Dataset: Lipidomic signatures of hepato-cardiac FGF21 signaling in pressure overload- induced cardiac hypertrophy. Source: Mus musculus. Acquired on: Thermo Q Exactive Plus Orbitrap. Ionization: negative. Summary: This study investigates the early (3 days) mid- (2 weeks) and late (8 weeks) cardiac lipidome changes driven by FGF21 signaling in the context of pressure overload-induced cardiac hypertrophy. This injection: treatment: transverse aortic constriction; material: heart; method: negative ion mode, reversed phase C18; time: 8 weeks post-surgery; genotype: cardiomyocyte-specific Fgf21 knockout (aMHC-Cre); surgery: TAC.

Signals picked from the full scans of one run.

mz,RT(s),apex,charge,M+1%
210.848,896,3.4e5,-,-
176.858,896,2.6e5,-,-
244.897,896,8.2e4,-,-
673.483,896,6.8e4,-,-
1395.934,897,1.3e5,1,76
335.014,897,7.1e4,-,-
230.988,897,6.1e4,-,-
1040.807,897,1.0e5,1,67
212.997,898,8.7e4,-,-
349.014,899,8.9e4,-,-
230.988,900,6.6e4,-,-
317.006,900,6.4e4,-,-
610.562,900,6.2e4,-,-
729.616,900,3.9e5,1,44
725.642,900,2.8e5,1,57
473.283,900,2.2e5,1,46
1027.868,900,8.4e4,1,70
1469.948,901,2.6e5,1,85
481.333,901,7.3e4,-,-
397.227,902,6.9e4,-,-
493.050,902,6.0e4,-,-
722.668,903,1.1e5,-,-
709.647,903,6.4e4,-,-
627.029,904,6.4e4,-,-
481.013,904,7.5e4,-,-
667.043,905,6.1e4,-,-
411.010,905,6.0e4,-,-
625.050,905,7.5e4,-,-
385.012,905,6.3e4,-,-
739.061,905,6.1e4,-,-
363.030,906,7.5e4,-,-
391.003,906,7.0e4,-,-
748.488,906,6.7e4,2,111
165.066,906,6.2e4,-,-
736.488,907,8.3e4,2,97
559.041,907,7.8e4,-,-
527.035,907,8.7e4,-,-
210.848,908,2.0e5,-,-
230.988,908,7.8e4,-,-
573.057,909,6.0e4,-,-
